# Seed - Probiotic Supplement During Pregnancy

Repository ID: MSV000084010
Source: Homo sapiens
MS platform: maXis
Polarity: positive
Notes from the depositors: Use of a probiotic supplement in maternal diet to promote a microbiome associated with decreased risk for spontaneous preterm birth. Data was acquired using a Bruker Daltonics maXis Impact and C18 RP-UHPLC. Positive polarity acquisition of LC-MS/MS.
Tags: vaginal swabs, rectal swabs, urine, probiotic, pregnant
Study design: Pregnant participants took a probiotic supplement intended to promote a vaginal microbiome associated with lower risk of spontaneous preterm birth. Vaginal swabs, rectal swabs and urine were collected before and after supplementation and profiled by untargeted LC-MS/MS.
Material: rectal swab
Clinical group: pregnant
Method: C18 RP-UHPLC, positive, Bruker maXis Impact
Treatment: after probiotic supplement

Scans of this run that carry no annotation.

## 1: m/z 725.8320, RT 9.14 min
mass/charge  int
164.008  28
175.135  24
186.125  19
337.108  132
338.107  17
389.255  17
447.298  17
505.339  16
563.379  14
680.471  14
681.483  24
723.458  21
725.832  999

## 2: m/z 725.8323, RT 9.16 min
mass/charge  int
115.077  18
117.091  12
120.966  10
164.005  14
273.190  12
279.269  18
313.200  12
337.106  58
339.296  27
391.210  10
681.481  29
682.477  13
723.391  33
725.831  999

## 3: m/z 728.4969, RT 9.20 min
mass/charge  int
184.074  193
725.497  798
725.831  999
726.167  793
726.501  383
726.830  162
726.992  37
728.496  950

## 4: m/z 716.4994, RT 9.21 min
mass/charge  int
115.076  102
117.092  51
175.134  54
184.074  111
186.124  51
351.227  50
380.248  78
389.254  74
409.267  68
409.767  64
438.288  170
438.791  45
445.279  52
447.293  83
467.310  126
467.812  78
496.330  104
496.830  48
505.336  47
525.353  66
554.366  67
583.393  48
603.409  41
690.974  54
713.477  999
713.978  798
714.480  474
714.981  211

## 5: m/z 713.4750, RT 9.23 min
mass/charge  int
87.045  21
99.082  24
108.086  40
115.076  27
117.093  45
157.122  25
166.128  25
175.134  33
184.075  54
186.124  25
371.245  19
380.251  20
380.748  22
389.255  40
409.268  23
438.290  52
447.296  51
448.300  20
467.308  30
496.329  34
505.337  37
563.387  24
679.471  19
690.477  55
690.977  34
691.467  35
711.496  18
713.474  999

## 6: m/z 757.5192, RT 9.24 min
mass/charge  int
184.074  912
185.078  51
757.519  999

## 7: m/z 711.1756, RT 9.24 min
mass/charge  int
108.086  249
115.074  476
117.091  691
118.093  231
137.106  405
157.121  667
166.128  280
175.134  482
184.073  369
233.174  655
313.202  257
331.207  255
365.140  729
366.142  247
447.293  440
448.300  213
505.344  391
563.377  430
619.399  239
621.406  310
679.494  336
690.471  999
690.974  488
691.484  271
707.491  413
708.181  211
709.172  263
709.468  557

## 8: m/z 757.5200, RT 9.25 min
mass/charge  int
184.075  499
185.077  22
757.520  999

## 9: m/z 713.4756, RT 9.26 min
mass/charge  int
99.081  17
108.086  39
115.076  60
117.092  61
157.121  20
175.134  45
184.075  40
186.124  23
233.177  20
262.254  20
389.253  27
409.271  32
438.298  29
447.290  30
467.309  51
496.332  28
505.335  25
506.342  21
554.368  35
563.375  28
612.424  18
621.421  31
679.459  34
690.471  60
690.967  35
691.475  21
710.417  26
713.476  999

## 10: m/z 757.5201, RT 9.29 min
mass/charge  int
184.074  182
185.077  5
757.519  999

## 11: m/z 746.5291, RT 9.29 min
mass/charge  int
115.076  247
117.092  775
157.103  267
157.123  186
175.135  772
184.074  338
186.124  340
233.175  324
255.156  177
313.201  354
331.210  276
371.241  236
389.252  822
390.254  178
447.295  999
448.298  203
503.321  164
505.335  828
506.336  236
561.372  180
563.375  808
564.381  278
619.403  174
621.421  666
622.424  200
679.460  481
680.465  244
737.508  488

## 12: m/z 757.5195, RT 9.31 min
mass/charge  int
184.074  131
185.077  6
757.519  999

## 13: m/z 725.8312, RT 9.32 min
mass/charge  int
120.968  10
147.080  6
164.008  18
186.888  5
279.271  5
337.109  5
337.283  6
339.295  14
342.229  5
365.143  5
386.244  6
438.787  6
441.240  8
496.326  7
584.508  5
612.413  5
621.416  9
681.481  22
682.488  9
722.510  9
723.506  6
725.830  999

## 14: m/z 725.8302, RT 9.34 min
mass/charge  int
99.079  7
117.091  14
120.966  11
164.010  19
184.076  16
284.819  7
337.103  14
339.290  23
380.245  8
441.242  7
447.289  9
496.330  5
554.871  5
561.520  5
681.489  21
682.498  8
722.524  9
723.459  6
723.516  11
725.830  999

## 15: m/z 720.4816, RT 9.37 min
mass/charge  int
117.092  321
157.104  202
175.133  225
184.073  230
186.125  167
342.219  164
351.226  293
371.242  164
380.247  409
380.749  227
389.254  453
409.269  999
409.768  380
438.290  893
438.789  384
447.296  481
448.294  164
467.310  593
467.813  463
496.327  579
496.833  442
505.336  200
525.351  567
525.855  363
554.369  428
554.874  230
583.394  172
720.478  653

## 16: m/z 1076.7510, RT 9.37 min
mass/charge  int
337.106  79
1076.748  999

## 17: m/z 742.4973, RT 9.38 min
mass/charge  int
81.032  75
99.081  73
115.075  346
117.092  161
175.135  156
184.073  160
186.124  65
255.157  64
311.183  109
329.195  53
369.230  52
387.233  123
389.255  191
390.250  57
445.281  201
446.283  57
447.294  227
503.321  143
505.335  139
561.361  155
563.374  149
621.416  133
679.458  95
725.490  57
735.484  55
737.508  75
738.518  55
742.492  999

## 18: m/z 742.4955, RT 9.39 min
mass/charge  int
115.075  129
117.091  35
156.096  22
184.074  115
185.117  30
313.196  22
331.208  29
337.108  24
369.221  27
387.240  61
389.248  45
445.278  33
447.293  77
503.324  48
505.338  49
561.367  48
563.378  43
603.532  27
619.411  30
621.422  38
679.468  38
719.493  32
719.995  29
725.492  43
725.831  24
726.169  31
737.501  31
742.495  999

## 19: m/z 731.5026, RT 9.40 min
mass/charge  int
87.044  196
99.083  47
115.076  53
117.092  111
175.132  55
184.074  999
185.077  63
203.129  71
263.237  39
337.273  68
339.291  179
340.293  56
365.134  42
417.246  60
475.291  44
505.335  56
533.323  45
534.331  48
563.375  36
622.417  47
679.468  39
728.494  91
728.967  38
729.005  43
729.500  70
729.548  96
729.770  41
731.494  59

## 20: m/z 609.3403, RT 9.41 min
mass/charge  int
184.888  33
266.999  24
355.068  27
606.429  30
607.324  462
609.341  999

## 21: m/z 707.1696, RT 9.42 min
mass/charge  int
87.046  29
99.081  17
108.086  39
115.076  31
117.091  49
157.124  19
175.135  23
184.073  33
186.125  10
223.065  12
225.062  11
233.177  11
281.055  11
339.291  29
340.295  21
343.019  16
355.072  23
356.073  18
357.068  34
365.139  40
389.250  10
431.085  13
447.294  14
505.333  17
563.381  16
679.469  15
705.464  10
707.169  999

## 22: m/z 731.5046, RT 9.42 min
mass/charge  int
87.044  141
99.082  89
115.077  46
117.090  111
184.074  999
185.077  48
191.022  63
200.120  54
203.131  67
233.177  48
337.103  68
337.272  106
339.291  286
340.301  87
341.194  42
342.201  46
359.207  60
399.231  44
417.249  84
475.293  101
533.328  64
534.338  60
563.376  81
591.372  59
647.399  40
679.468  52
713.422  45
729.516  74

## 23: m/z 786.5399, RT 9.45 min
mass/charge  int
117.092  10
184.074  435
185.078  23
337.106  9
338.110  9
784.582  38
786.541  999

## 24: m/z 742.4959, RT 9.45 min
mass/charge  int
157.101  8
184.075  109
505.329  10
563.385  13
603.531  28
690.474  10
719.493  24
720.003  32
720.496  30
725.493  15
725.829  10
726.506  9
739.524  9
742.497  999

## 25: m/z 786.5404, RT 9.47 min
mass/charge  int
184.074  218
185.078  15
784.586  17
786.539  999

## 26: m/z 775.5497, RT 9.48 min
mass/charge  int
81.032  161
115.075  213
117.091  731
157.104  205
157.121  250
175.133  720
184.077  174
186.124  216
233.174  313
313.198  330
331.211  289
371.244  178
387.236  194
389.253  843
390.252  181
429.285  142
447.293  999
503.322  229
505.336  840
506.340  283
563.377  662
564.380  250
621.421  637
622.421  239
679.462  415
680.465  221
737.505  477
738.506  176

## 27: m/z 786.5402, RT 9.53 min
mass/charge  int
184.074  78
185.077  8
784.587  6
786.540  999

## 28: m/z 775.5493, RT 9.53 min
mass/charge  int
81.032  170
99.081  264
115.076  383
117.091  817
157.103  311
157.124  259
175.133  633
186.125  342
233.176  310
313.201  265
331.210  258
387.238  232
389.251  776
390.254  203
445.279  237
447.294  999
448.297  184
503.319  205
505.336  761
561.363  194
563.377  713
564.379  252
619.403  206
621.419  552
622.420  256
679.464  538
680.464  197
737.503  406

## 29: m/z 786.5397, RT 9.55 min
mass/charge  int
184.074  90
784.583  8
786.540  999

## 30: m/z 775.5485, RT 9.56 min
mass/charge  int
115.076  753
117.091  999
157.104  406
157.123  356
175.134  739
186.124  470
233.174  356
313.201  326
331.210  352
371.240  310
387.236  424
389.253  923
390.255  225
445.278  361
447.294  917
448.301  314
503.322  320
505.335  972
561.363  327
563.378  880
564.385  225
619.404  322
621.420  772
679.461  610
680.464  288
737.503  486
772.017  556
772.521  421

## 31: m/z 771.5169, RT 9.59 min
mass/charge  int
99.081  26
115.076  86
117.092  82
157.104  28
175.134  65
184.073  70
186.124  39
311.185  24
331.209  29
371.236  23
387.238  82
389.251  99
445.280  46
447.293  103
503.322  45
505.332  98
561.360  35
563.380  82
619.400  33
621.418  64
679.463  61
680.463  37
735.485  36
737.506  33
748.513  40
769.192  22
769.512  23
771.517  999

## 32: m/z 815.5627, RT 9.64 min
mass/charge  int
184.076  22
337.106  19
771.528  7
812.546  11
812.611  8
815.561  999

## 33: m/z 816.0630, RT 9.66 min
mass/charge  int
337.105  10
814.549  63
816.062  999

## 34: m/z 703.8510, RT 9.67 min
mass/charge  int
87.043  54
95.087  43
99.081  76
108.084  42
109.101  53
115.075  93
117.091  114
121.102  44
157.123  70
175.134  148
184.076  110
233.177  53
265.251  53
266.286  47
279.268  96
284.291  34
308.296  54
337.102  36
338.108  35
339.290  999
340.292  171
341.296  38
364.262  236
365.133  153
365.269  73
366.144  42
561.524  54
562.524  46

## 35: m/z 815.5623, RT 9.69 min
mass/charge  int
814.555  73
815.053  59
815.561  999

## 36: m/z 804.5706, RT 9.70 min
mass/charge  int
115.077  300
117.092  923
157.104  370
157.123  274
175.133  519
186.124  333
233.176  424
313.200  280
331.210  334
371.244  171
389.253  781
445.280  212
447.294  999
448.292  194
505.336  867
506.337  267
561.366  196
563.379  726
564.375  197
619.403  168
621.418  681
622.424  210
679.462  642
680.465  178
737.502  588
738.507  186
795.544  353
802.889  364

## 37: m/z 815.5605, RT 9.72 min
mass/charge  int
814.552  93
815.055  86
815.402  6
815.561  999

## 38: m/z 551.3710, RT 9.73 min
mass/charge  int
174.073  36
189.005  24
193.018  22
203.091  63
247.052  32
249.064  33
251.059  29
262.134  28
289.097  30
365.148  36
539.291  27
549.407  22
551.370  999

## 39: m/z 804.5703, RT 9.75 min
mass/charge  int
99.082  200
115.076  383
117.091  809
157.104  269
157.122  229
175.133  536
186.126  305
233.175  269
313.201  313
331.209  229
387.238  243
389.252  708
445.278  288
447.293  999
448.297  221
503.318  244
505.336  766
506.337  208
563.379  653
564.383  211
621.420  605
622.423  246
679.460  589
680.463  251
737.504  450
795.546  372
801.037  241
801.540  197

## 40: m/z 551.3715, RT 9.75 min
mass/charge  int
174.073  33
184.073  24
191.023  35
209.033  36
232.117  28
233.109  32
247.050  29
249.063  26
307.105  24
365.146  32
423.191  24
447.293  27
496.328  30
505.333  31
551.369  999

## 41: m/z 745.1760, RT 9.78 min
mass/charge  int
184.074  883
185.078  45
337.104  70
603.539  38
679.457  40
725.499  79
725.824  134
726.160  70
726.493  70
726.827  51
742.498  42
742.581  48
743.496  34
745.176  999

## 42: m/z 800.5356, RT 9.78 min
mass/charge  int
99.081  69
115.076  146
117.091  200
157.104  60
157.121  60
175.133  155
186.125  94
233.175  111
313.202  68
331.209  64
389.251  206
390.256  50
445.277  81
447.293  239
448.300  67
503.323  66
505.335  217
506.341  56
561.364  62
563.376  172
619.404  60
621.419  163
679.459  143
735.487  50
737.502  122
738.506  59
795.545  110
800.538  999

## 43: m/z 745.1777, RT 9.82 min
mass/charge  int
184.074  527
262.256  78
337.103  40
409.263  39
562.511  28
725.502  79
725.828  62
726.170  38
726.498  34
726.834  29
743.585  41
745.180  999

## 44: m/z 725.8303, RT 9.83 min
mass/charge  int
80.947  6
99.079  10
109.103  7
115.964  7
117.091  13
175.133  10
184.072  7
233.169  5
337.108  5
337.276  48
339.294  9
389.263  6
392.294  7
447.284  5
505.338  5
587.534  5
681.480  5
685.420  6
713.403  5
725.831  999

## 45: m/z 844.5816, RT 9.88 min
mass/charge  int
337.106  8
842.251  5
842.572  7
844.582  999

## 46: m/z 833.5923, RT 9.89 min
mass/charge  int
99.081  219
115.076  333
117.092  985
157.104  364
157.122  378
175.133  706
177.119  214
186.124  346
233.176  446
313.198  294
331.208  250
389.250  701
445.279  226
447.294  941
448.296  216
505.338  999
506.339  226
563.377  830
564.385  195
619.404  195
621.424  804
622.429  333
677.446  215
679.459  787
680.461  263
737.499  543
795.544  383
796.545  232

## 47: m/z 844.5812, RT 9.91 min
mass/charge  int
843.574  96
844.077  102
844.314  6
844.582  999

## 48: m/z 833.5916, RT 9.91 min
mass/charge  int
115.076  287
117.091  999
157.104  238
157.123  337
175.133  554
186.124  251
233.176  349
313.199  284
331.209  310
387.234  212
389.252  840
447.294  905
448.296  261
503.321  244
505.336  840
506.340  348
563.377  874
564.382  175
619.404  300
621.419  721
622.422  230
679.462  647
680.468  217
735.493  174
737.504  461
738.505  259
795.544  470
796.552  192

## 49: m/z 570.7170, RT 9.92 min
mass/charge  int
174.072  24
175.068  17
203.087  24
204.093  17
209.031  14
249.067  33
337.101  25
365.157  14
389.257  15
481.222  14
505.342  17
570.718  999

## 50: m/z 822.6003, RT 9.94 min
mass/charge  int
87.044  205
99.081  225
101.096  121
108.087  732
115.076  426
117.092  999
118.096  124
137.106  312
157.124  334
158.126  56
159.139  116
166.128  156
173.117  103
175.134  910
176.137  82
215.163  84
231.161  127
233.175  669
234.178  83
251.188  68
291.216  132
309.227  72
347.238  57
349.259  105
367.269  195
425.310  134
426.321  51
803.565  59

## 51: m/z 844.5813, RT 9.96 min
mass/charge  int
843.573  108
844.076  94
844.582  999
844.929  5
